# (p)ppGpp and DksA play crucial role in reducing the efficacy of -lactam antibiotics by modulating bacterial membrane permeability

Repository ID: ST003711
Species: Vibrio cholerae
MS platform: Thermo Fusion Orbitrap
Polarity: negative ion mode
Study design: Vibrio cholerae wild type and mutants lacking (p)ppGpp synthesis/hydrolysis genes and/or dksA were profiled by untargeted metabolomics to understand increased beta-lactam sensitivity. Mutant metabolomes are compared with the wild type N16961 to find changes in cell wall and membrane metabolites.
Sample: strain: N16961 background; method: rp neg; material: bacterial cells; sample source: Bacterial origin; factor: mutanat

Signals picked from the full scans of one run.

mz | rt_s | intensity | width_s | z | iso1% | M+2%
320.8865 | 247 | 5.2e3 | 65 | - | - | -
297.9009 | 247 | 4.0e3 | 34 | - | - | -
261.8134 | 247 | 4.0e3 | 28 | - | - | -
240.9029 | 247 | 3.8e3 | 30 | - | - | -
475.8375 | 247 | 3.8e3 | 14 | - | - | -
263.9556 | 247 | 3.5e3 | 21 | - | - | -
268.8481 | 247 | 3.1e3 | 28 | - | - | -
132.8677 | 249 | 3.2e4 | 135 | - | - | -
90.9927 | 249 | 1.6e4 | 39 | - | - | -
147.0120 | 249 | 1.1e4 | 7 | - | - | -
114.9897 | 249 | 7.1e3 | 46 | - | - | -
136.8920 | 249 | 3.4e3 | 32 | - | - | -
330.8994 | 249 | 3.1e3 | 16 | - | - | -
511.7924 | 251 | 4.0e3 | 14 | - | - | -
257.9192 | 251 | 3.4e3 | 14 | - | - | -
276.9241 | 251 | 3.3e3 | 19 | - | - | -
211.9147 | 251 | 2.9e3 | 12 | - | - | -
127.0399 | 253 | 2.9e4 | 7 | - | - | -
335.8911 | 253 | 2.0e4 | 276 | - | - | -
443.8656 | 253 | 1.1e4 | 319 | - | - | -
91.0124 | 253 | 9.5e3 | 41 | - | - | -
208.9365 | 253 | 6.7e3 | 25 | - | - | -
102.9333 | 253 | 4.9e3 | 19 | - | - | -
433.8368 | 253 | 4.2e3 | 21 | - | - | -
171.1026 | 253 | 4.1e3 | 35 | - | - | -
340.8996 | 253 | 4.0e3 | 16 | - | - | -
191.0197 | 253 | 2.7e3 | 12 | - | - | -
437.8484 | 253 | 2.5e3 | 18 | - | - | -
599.6471 | 254 | 2.2e4 | 7 | 2 | 53 | -
615.1117 | 254 | 1.9e4 | 11 | - | - | -
303.8962 | 254 | 3.9e3 | 23 | - | - | -
269.8380 | 254 | 3.4e3 | 18 | - | - | -
136.8629 | 256 | 7.4e3 | 23 | - | - | -
158.8466 | 256 | 5.8e3 | 53 | - | - | -
332.9220 | 256 | 3.7e3 | 27 | - | - | -
199.0976 | 256 | 3.5e3 | 28 | - | - | -
95.0249 | 256 | 3.0e3 | 14 | - | - | -
442.0528 | 258 | 1.5e4 | 11 | - | - | -
220.8453 | 258 | 4.5e3 | 30 | - | - | -
271.8350 | 258 | 3.8e3 | 27 | - | - | -
199.8869 | 258 | 3.7e3 | 23 | - | - | -
302.9912 | 258 | 3.4e3 | 18 | - | - | -
633.1104 | 260 | 3.3e4 | 7 | 2 | 76 | -
283.0372 | 260 | 2.7e4 | 7 | - | - | -
614.6382 | 260 | 2.5e4 | 7 | - | - | -
315.8335 | 260 | 2.5e4 | 78 | - | - | -
621.1224 | 260 | 2.3e4 | 9 | 2 | 51 | -
607.6430 | 260 | 2.0e4 | 7 | 2 | 72 | -
625.6288 | 260 | 2.0e4 | 7 | 2 | 58 | -
618.6483 | 260 | 1.5e4 | 7 | - | - | -
649.1436 | 260 | 1.4e4 | 11 | - | - | -
664.6082 | 260 | 1.2e4 | 7 | - | - | -
645.6266 | 260 | 1.2e4 | 5 | - | - | -
190.0179 | 260 | 9.4e3 | 11 | - | - | -
636.6209 | 260 | 7.6e3 | 7 | - | - | -
639.6272 | 260 | 6.5e3 | 7 | - | - | -
644.6038 | 260 | 5.5e3 | 12 | - | - | -
158.0458 | 260 | 3.3e3 | 23 | - | - | -
164.8360 | 261 | 2.1e4 | 205 | - | - | -
317.8305 | 261 | 1.7e4 | 35 | - | - | -
155.8655 | 261 | 3.4e3 | 9 | - | - | -
671.1488 | 263 | 1.3e4 | 11 | - | - | -
594.6562 | 263 | 1.2e4 | 11 | 2 | 37 | -
285.0005 | 263 | 4.5e3 | 25 | - | - | -
385.8800 | 263 | 2.8e3 | 18 | - | - | -
127.0148 | 265 | 1.7e4 | 452 | - | - | -
173.0455 | 265 | 6.0e3 | 11 | - | - | -
114.0195 | 265 | 5.0e3 | 336 | - | - | -
165.0321 | 267 | 2.6e4 | 7 | - | - | -
610.6294 | 267 | 1.7e4 | 18 | 2 | 50 | -
91.2348 | 267 | 7.6e3 | 41 | - | - | -
228.9635 | 267 | 3.8e3 | 32 | - | - | -
346.1622 | 269 | 2.3e4 | 9 | - | - | -
303.0836 | 269 | 2.3e4 | 9 | - | - | -
320.0738 | 269 | 1.8e4 | 7 | - | - | -
208.9361 | 269 | 6.3e3 | 11 | - | - | -
76.0119 | 269 | 3.2e3 | 21 | - | - | -
324.9428 | 269 | 2.9e3 | 9 | - | - | -
140.0352 | 269 | 2.8e3 | 14 | - | - | -
766.1088 | 270 | 9.0e3 | 11 | - | - | -
356.8307 | 270 | 4.0e3 | 14 | - | - | -
249.9050 | 270 | 3.3e3 | 39 | - | - | -
191.0137 | 270 | 3.2e3 | 16 | - | - | -
819.0201 | 272 | 1.3e4 | 23 | - | - | -
409.5079 | 272 | 1.3e4 | 19 | - | - | -
444.4674 | 272 | 1.0e4 | 19 | - | - | -
197.8522 | 272 | 7.8e3 | 128 | - | - | -
418.5221 | 272 | 5.4e3 | 16 | - | - | -
269.8380 | 272 | 4.4e3 | 28 | - | - | -
237.9079 | 272 | 3.5e3 | 12 | - | - | -
470.5634 | 274 | 1.1e4 | 11 | - | - | -
223.0200 | 274 | 3.4e3 | 27 | - | - | -
127.0011 | 274 | 3.3e3 | 12 | - | - | -
530.8664 | 274 | 3.2e3 | 14 | - | - | -
179.0349 | 276 | 2.9e4 | 12 | - | - | -
732.2599 | 276 | 2.5e4 | 7 | - | - | -
325.8623 | 276 | 1.6e4 | 319 | - | - | -
361.8725 | 276 | 4.0e3 | 12 | - | - | -
165.0321 | 277 | 2.8e4 | 7 | - | - | -
275.9062 | 277 | 9.0e3 | 283 | - | - | -
450.1190 | 277 | 5.5e3 | 7 | - | - | -
107.0500 | 277 | 4.7e3 | 7 | - | - | -
173.1183 | 277 | 4.7e3 | 34 | - | - | -
187.9343 | 277 | 3.5e3 | 32 | - | - | -
319.8276 | 277 | 3.1e3 | 12 | - | - | -
440.0804 | 279 | 1.4e4 | 7 | - | - | -
136.8629 | 279 | 7.5e3 | 14 | - | - | -
313.8808 | 279 | 4.0e3 | 12 | - | - | -
429.8598 | 279 | 3.5e3 | 7 | - | - | -
296.8906 | 279 | 3.4e3 | 30 | - | - | -
233.9470 | 279 | 2.7e3 | 12 | - | - | -
663.2275 | 281 | 1.5e4 | 12 | - | - | -
90.9954 | 281 | 1.2e4 | 30 | - | - | -
155.0712 | 281 | 4.6e3 | 108 | - | - | -
340.8996 | 281 | 4.5e3 | 18 | - | - | -
307.8959 | 281 | 4.3e3 | 12 | - | - | -
288.9367 | 281 | 3.6e3 | 16 | - | - | -
528.8433 | 281 | 3.4e3 | 11 | - | - | -
602.6718 | 283 | 1.4e4 | 11 | 2 | 57 | -
384.8624 | 283 | 4.8e3 | 19 | - | - | -
249.9641 | 283 | 4.6e3 | 23 | - | - | -
173.0455 | 283 | 4.2e3 | 9 | - | - | -
222.9503 | 283 | 3.8e3 | 14 | - | - | -
107.9937 | 283 | 3.7e3 | 25 | - | - | -
235.9088 | 283 | 3.4e3 | 37 | - | - | -
100.0038 | 284 | 4.9e3 | 60 | - | - | -
201.8893 | 284 | 4.8e3 | 19 | - | - | -
161.8497 | 284 | 4.6e3 | 25 | - | - | -
262.9119 | 284 | 4.4e3 | 42 | - | - | -
400.9095 | 284 | 3.8e3 | 14 | - | - | -
633.2167 | 286 | 2.9e4 | 5 | - | - | -
546.0758 | 286 | 1.6e4 | 7 | - | - | -
91.0143 | 286 | 1.4e4 | 28 | - | - | -
587.9962 | 286 | 1.4e4 | 7 | - | - | -
449.0605 | 286 | 9.3e3 | 9 | - | - | -
349.0997 | 286 | 7.3e3 | 7 | - | - | -
179.9811 | 286 | 3.9e3 | 35 | - | - | -
91.0543 | 286 | 3.2e3 | 53 | - | - | -
365.8495 | 286 | 3.0e3 | 19 | - | - | -
136.8628 | 288 | 8.2e3 | 7 | - | - | -
177.0404 | 288 | 3.9e3 | 25 | - | - | -
193.9519 | 288 | 3.9e3 | 41 | - | - | -
468.8969 | 288 | 3.6e3 | 11 | - | - | -
296.9475 | 288 | 3.4e3 | 12 | - | - | -
257.9549 | 288 | 2.9e3 | 16 | - | - | -
130.9440 | 290 | 2.9e4 | 74 | - | - | -
687.1452 | 290 | 1.6e4 | 5 | - | - | -
327.1176 | 290 | 1.5e4 | 11 | - | - | -
223.9629 | 290 | 4.0e3 | 71 | - | - | -
88.9879 | 290 | 3.9e3 | 44 | - | - | -
245.1145 | 292 | 1.1e4 | 9 | - | - | -
475.8374 | 292 | 5.3e3 | 51 | - | - | -
263.9556 | 292 | 3.4e3 | 21 | - | - | -
344.9115 | 292 | 3.2e3 | 14 | - | - | -
313.9379 | 292 | 3.1e3 | 37 | - | - | -
306.9377 | 293 | 1.7e4 | 163 | - | - | -
263.0563 | 293 | 8.2e3 | 7 | - | - | -
134.9878 | 293 | 4.7e3 | 34 | - | - | -
135.0311 | 293 | 4.2e3 | 18 | - | - | -
168.9489 | 293 | 3.8e3 | 39 | - | - | -
349.9124 | 293 | 3.3e3 | 14 | - | - | -
184.9503 | 293 | 3.3e3 | 35 | - | - | -
281.8540 | 295 | 4.1e3 | 28 | - | - | -
201.0769 | 295 | 3.4e3 | 21 | - | - | -
730.2443 | 297 | 3.4e4 | 7 | - | - | -
102.0195 | 297 | 2.5e4 | 282 | - | - | -
495.6031 | 297 | 1.9e4 | 7 | - | - | -
158.0458 | 297 | 3.3e3 | 32 | - | - | -
248.8873 | 297 | 3.1e3 | 18 | - | - | -
253.8269 | 297 | 3.1e3 | 7 | - | - | -
334.8804 | 297 | 2.7e3 | 16 | - | - | -
136.0403 | 297 | 2.5e3 | 18 | - | - | -
192.9934 | 299 | 7.1e3 | 167 | - | - | -
174.8286 | 299 | 5.9e3 | 65 | - | - | -
343.1149 | 299 | 5.6e3 | 7 | - | - | -
191.0137 | 299 | 4.0e3 | 12 | - | - | -
356.8307 | 299 | 3.6e3 | 14 | - | - | -
271.8351 | 299 | 3.6e3 | 18 | - | - | -
113.0606 | 300 | 6.5e3 | 312 | - | - | -
320.8645 | 300 | 4.9e3 | 14 | - | - | -
439.0862 | 300 | 4.5e3 | 11 | - | - | -
173.1182 | 300 | 4.1e3 | 19 | - | - | -
91.2349 | 302 | 5.9e3 | 9 | - | - | -
276.9240 | 302 | 5.9e3 | 35 | - | - | -
203.0562 | 302 | 2.7e3 | 11 | - | - | -
91.0114 | 304 | 1.2e4 | 34 | - | - | -
92.0076 | 304 | 1.0e4 | 386 | - | - | -
136.8628 | 304 | 7.5e3 | 16 | - | - | -
235.9088 | 304 | 4.1e3 | 18 | - | - | -
142.9750 | 304 | 3.4e3 | 51 | - | - | -
317.9516 | 304 | 3.1e3 | 16 | - | - | -
454.0318 | 306 | 1.6e4 | 9 | - | - | -
91.0138 | 306 | 1.5e4 | 16 | - | - | -
214.0721 | 306 | 1.5e4 | 7 | - | - | -
146.9875 | 306 | 4.8e3 | 55 | - | - | -
365.8887 | 306 | 4.7e3 | 34 | - | - | -
214.9535 | 306 | 4.2e3 | 39 | - | - | -
207.9761 | 306 | 4.0e3 | 64 | - | - | -
270.9710 | 306 | 3.9e3 | 64 | - | - | -
159.9862 | 306 | 3.1e3 | 9 | - | - | -
144.9432 | 306 | 2.9e3 | 21 | - | - | -
220.1470 | 306 | 2.5e3 | 18 | - | - | -
176.0386 | 307 | 2.8e4 | 7 | - | - | -
90.9927 | 307 | 1.8e4 | 37 | - | - | -
507.8760 | 307 | 5.4e3 | 88 | - | - | -
357.8731 | 307 | 3.9e3 | 21 | - | - | -
143.1076 | 307 | 3.5e3 | 16 | - | - | -
146.9438 | 307 | 3.0e3 | 28 | - | - | -
387.8762 | 307 | 2.9e3 | 14 | - | - | -
532.2628 | 309 | 2.8e4 | 7 | - | - | -
171.0120 | 309 | 1.3e4 | 11 | - | - | -
238.9371 | 309 | 7.7e3 | 60 | - | - | -
68.9955 | 309 | 4.1e3 | 14 | - | - | -
227.9667 | 309 | 3.4e3 | 19 | - | - | -
134.0471 | 311 | 3.1e4 | 19 | - | - | -
285.0008 | 311 | 3.9e3 | 41 | - | - | -
123.0199 | 311 | 3.8e3 | 18 | - | - | -
191.0197 | 311 | 3.3e3 | 25 | - | - | -
404.0577 | 313 | 2.8e4 | 12 | - | - | -
227.1402 | 313 | 1.5e4 | 7 | - | - | -
157.0505 | 313 | 1.0e4 | 361 | - | - | -
259.0013 | 313 | 4.8e3 | 28 | - | - | -
297.9008 | 313 | 4.4e3 | 73 | - | - | -
430.9285 | 313 | 4.1e3 | 41 | - | - | -
98.9557 | 313 | 3.5e3 | 34 | - | - | -
136.0402 | 313 | 3.4e3 | 9 | - | - | -
110.9756 | 313 | 3.4e3 | 18 | - | - | -
168.8362 | 315 | 1.6e4 | 293 | - | - | -
208.9366 | 315 | 1.1e4 | 73 | - | - | -
488.4754 | 315 | 9.0e3 | 21 | - | - | -
148.0614 | 315 | 7.7e3 | 37 | - | - | -
861.0306 | 315 | 6.5e3 | 28 | - | - | -
147.9700 | 315 | 4.6e3 | 42 | - | - | -
282.8413 | 315 | 4.2e3 | 9 | - | - | -
256.8221 | 315 | 3.9e3 | 25 | - | - | -
772.1928 | 316 | 3.3e4 | 5 | 1 | 24 | -
794.1740 | 316 | 7.7e3 | 7 | - | - | -
511.8531 | 316 | 5.5e3 | 168 | - | - | -
162.9398 | 316 | 4.9e3 | 99 | - | - | -
808.1194 | 316 | 4.1e3 | 19 | - | - | -
143.8650 | 316 | 3.3e3 | 20 | - | - | -
144.0665 | 318 | 1.3e4 | 351 | - | - | -
90.9954 | 318 | 1.0e4 | 37 | - | - | -
187.8735 | 318 | 4.4e3 | 39 | - | - | -
158.8466 | 318 | 3.8e3 | 44 | - | - | -
123.0086 | 320 | 9.2e3 | 289 | - | - | -
187.0612 | 320 | 5.4e3 | 64 | - | - | -
111.0086 | 320 | 4.1e3 | 50 | - | - | -
83.0500 | 320 | 4.0e3 | 11 | - | - | -
307.8959 | 320 | 4.0e3 | 50 | - | - | -
188.9981 | 320 | 3.5e3 | 16 | - | - | -
808.0775 | 320 | 3.4e3 | 16 | - | - | -
393.8941 | 320 | 3.0e3 | 14 | - | - | -
250.1450 | 320 | 2.8e3 | 20 | - | - | -
213.9151 | 320 | 2.7e3 | 18 | - | - | -
320.8865 | 322 | 7.0e3 | 101 | - | - | -
327.8594 | 322 | 6.5e3 | 37 | - | - | -
196.0107 | 322 | 6.2e3 | 21 | - | - | -
222.9502 | 322 | 4.4e3 | 27 | - | - | -
199.0976 | 322 | 4.2e3 | 23 | - | - | -
91.0149 | 322 | 4.1e3 | 9 | - | - | -
372.9019 | 322 | 3.9e3 | 43 | - | - | -
485.8871 | 322 | 3.9e3 | 23 | - | - | -
196.9439 | 322 | 3.7e3 | 41 | - | - | -
146.0457 | 322 | 3.7e3 | 14 | - | - | -
191.9313 | 322 | 3.5e3 | 12 | - | - | -
508.8771 | 322 | 2.9e3 | 9 | - | - | -
425.5690 | 323 | 6.8e3 | 21 | - | - | -
174.8289 | 323 | 5.9e3 | 46 | - | - | -
135.0311 | 323 | 4.2e3 | 83 | - | - | -
217.8501 | 323 | 3.9e3 | 20 | - | - | -
303.8961 | 323 | 3.3e3 | 21 | - | - | -
367.0521 | 323 | 3.3e3 | 14 | - | - | -
134.0471 | 325 | 3.0e4 | 14 | - | - | -
91.0115 | 325 | 1.1e4 | 66 | - | - | -
91.2348 | 325 | 5.8e3 | 12 | - | - | -
365.8838 | 325 | 5.7e3 | 11 | - | - | -
134.9878 | 325 | 3.9e3 | 25 | - | - | -
150.9987 | 325 | 3.3e3 | 28 | - | - | -
136.8629 | 327 | 6.9e3 | 16 | - | - | -
253.8270 | 327 | 4.5e3 | 28 | - | - | -
330.8994 | 327 | 4.3e3 | 41 | - | - | -
424.8181 | 327 | 3.5e3 | 12 | - | - | -
90.9527 | 327 | 2.9e3 | 12 | - | - | -
227.1038 | 329 | 1.8e4 | 7 | - | - | -
91.0141 | 329 | 1.6e4 | 48 | - | - | -
88.0038 | 329 | 1.1e4 | 471 | - | - | -
504.5193 | 329 | 4.9e3 | 11 | - | - | -
468.8970 | 329 | 4.4e3 | 30 | - | - | -
433.8369 | 329 | 4.0e3 | 57 | - | - | -
145.9416 | 329 | 3.9e3 | 16 | - | - | -
123.0198 | 329 | 3.4e3 | 14 | - | - | -
393.8497 | 329 | 2.7e3 | 12 | - | - | -
130.9440 | 331 | 2.9e4 | 20 | - | - | -
98.0245 | 331 | 8.4e3 | 255 | - | - | -
384.0422 | 331 | 5.5e3 | 11 | - | - | -
235.9087 | 331 | 3.4e3 | 12 | - | - | -
122.8940 | 331 | 3.2e3 | 25 | - | - | -
748.1952 | 332 | 2.9e4 | 5 | 1 | 22 | -
271.1665 | 332 | 2.7e4 | 5 | - | - | -
170.8332 | 332 | 2.5e4 | 292 | - | - | -
728.1527 | 332 | 2.0e4 | 7 | - | - | -
770.1773 | 332 | 1.1e4 | 7 | - | - | -
211.9181 | 332 | 8.7e3 | 239 | - | - | -
219.0875 | 332 | 5.4e3 | 7 | - | - | -
146.9828 | 332 | 4.3e3 | 16 | - | - | -
281.8538 | 332 | 3.1e3 | 16 | - | - | -
241.8993 | 334 | 4.8e3 | 21 | - | - | -
650.8692 | 334 | 4.4e3 | 16 | - | - | -
163.8468 | 334 | 4.2e3 | 21 | - | - | -
184.9856 | 334 | 4.0e3 | 20 | - | - | -
269.8380 | 334 | 3.7e3 | 11 | - | - | -
262.9119 | 334 | 3.4e3 | 34 | - | - | -
100.9334 | 336 | 3.2e4 | 129 | - | - | -
136.8629 | 336 | 7.4e3 | 13 | - | - | -
169.0869 | 336 | 4.2e3 | 39 | - | - | -
125.0243 | 336 | 4.0e3 | 21 | - | - | -
128.0174 | 338 | 3.3e4 | 9 | - | - | -
130.9440 | 338 | 3.2e4 | 13 | - | - | -
132.8677 | 338 | 2.9e4 | 101 | - | - | -
227.0198 | 338 | 2.8e4 | 7 | - | - | -
387.8762 | 338 | 4.0e3 | 32 | - | - | -
203.8863 | 338 | 2.9e3 | 16 | - | - | -
134.0471 | 339 | 3.3e4 | 11 | - | - | -
267.0100 | 339 | 4.2e3 | 34 | - | - | -
184.9503 | 339 | 3.9e3 | 34 | - | - | -
433.8368 | 339 | 3.7e3 | 18 | - | - | -
456.8615 | 339 | 3.5e3 | 34 | - | - | -
413.8816 | 339 | 2.8e3 | 16 | - | - | -
191.9318 | 339 | 2.8e3 | 11 | - | - | -
76.9878 | 339 | 2.6e3 | 25 | - | - | -
138.0195 | 341 | 8.9e3 | 53 | - | - | -
401.8527 | 341 | 4.1e3 | 52 | - | - | -
365.8836 | 341 | 3.9e3 | 25 | - | - | -
199.8493 | 341 | 3.8e3 | 21 | - | - | -
159.9862 | 341 | 3.6e3 | 28 | - | - | -
114.9897 | 343 | 7.6e3 | 57 | - | - | -
151.0399 | 343 | 6.0e3 | 21 | - | - | -
248.8872 | 343 | 4.0e3 | 23 | - | - | -
102.9333 | 343 | 3.2e3 | 14 | - | - | -
508.8765 | 345 | 4.1e3 | 11 | - | - | -
272.9805 | 345 | 3.9e3 | 9 | - | - | -
253.8269 | 345 | 3.5e3 | 11 | - | - | -
90.9953 | 347 | 1.1e4 | 27 | - | - | -
136.8628 | 347 | 7.1e3 | 7 | - | - | -
181.9765 | 347 | 4.6e3 | 23 | - | - | -
524.6269 | 347 | 4.5e3 | 39 | - | - | -
169.0506 | 347 | 4.2e3 | 20 | - | - | -
112.0038 | 347 | 3.4e3 | 30 | - | - | -
207.9762 | 347 | 3.1e3 | 21 | - | - | -
395.0314 | 348 | 1.4e4 | 7 | - | - | -
858.0541 | 348 | 7.7e3 | 9 | - | - | -
245.8948 | 348 | 5.9e3 | 80 | - | - | -
201.8893 | 348 | 5.3e3 | 57 | - | - | -
146.9876 | 348 | 5.2e3 | 69 | - | - | -
409.5079 | 348 | 5.1e3 | 9 | - | - | -
101.9336 | 348 | 4.9e3 | 121 | - | - | -
217.9525 | 348 | 3.8e3 | 18 | - | - | -
263.9556 | 348 | 3.7e3 | 39 | - | - | -
426.0224 | 348 | 3.5e3 | 32 | - | - | -
154.9327 | 348 | 3.2e3 | 28 | - | - | -
498.9161 | 348 | 2.9e3 | 25 | - | - | -
229.1559 | 350 | 1.5e4 | 7 | - | - | -
886.0550 | 350 | 9.4e3 | 7 | - | - | -
195.8552 | 350 | 6.4e3 | 106 | - | - | -
393.8939 | 350 | 4.4e3 | 7 | - | - | -
289.9344 | 350 | 4.3e3 | 25 | - | - | -
73.0293 | 350 | 4.1e3 | 66 | - | - | -
528.8431 | 350 | 2.9e3 | 27 | - | - | -
90.9929 | 352 | 1.8e4 | 20 | - | - | -
502.2522 | 352 | 1.7e4 | 7 | - | - | -
186.9295 | 352 | 3.2e3 | 12 | - | - | -
617.2240 | 352 | 3.2e3 | 27 | - | - | -
198.9227 | 354 | 4.9e3 | 23 | - | - | -
94.9948 | 354 | 4.0e3 | 52 | - | - | -
365.8494 | 354 | 3.5e3 | 25 | - | - | -
521.8547 | 354 | 3.3e3 | 19 | - | - | -
134.9878 | 354 | 3.1e3 | 12 | - | - | -
319.8274 | 354 | 3.1e3 | 9 | - | - | -
114.9896 | 355 | 8.2e3 | 11 | - | - | -
174.8282 | 355 | 5.5e3 | 16 | - | - | -
678.0960 | 355 | 3.7e3 | 28 | - | - | -
100.0038 | 355 | 3.5e3 | 18 | - | - | -
137.8989 | 355 | 3.2e3 | 11 | - | - | -
273.0341 | 357 | 6.4e3 | 7 | - | - | -
447.9185 | 357 | 3.2e3 | 23 | - | - | -
88.9879 | 357 | 3.0e3 | 35 | - | - | -
189.0768 | 357 | 2.8e3 | 12 | - | - | -
136.8629 | 359 | 7.1e3 | 25 | - | - | -
480.8865 | 359 | 4.5e3 | 50 | - | - | -
302.9910 | 359 | 4.0e3 | 34 | - | - | -
193.9519 | 359 | 3.7e3 | 27 | - | - | -
259.1301 | 361 | 2.5e4 | 9 | - | - | -
91.2346 | 361 | 6.2e3 | 48 | - | - | -
90.7730 | 361 | 6.0e3 | 78 | - | - | -
115.0147 | 361 | 4.7e3 | 94 | - | - | -
177.0404 | 361 | 4.5e3 | 62 | - | - | -
372.9018 | 361 | 4.4e3 | 62 | - | - | -
275.9188 | 361 | 4.2e3 | 53 | - | - | -
457.8799 | 361 | 3.5e3 | 27 | - | - | -
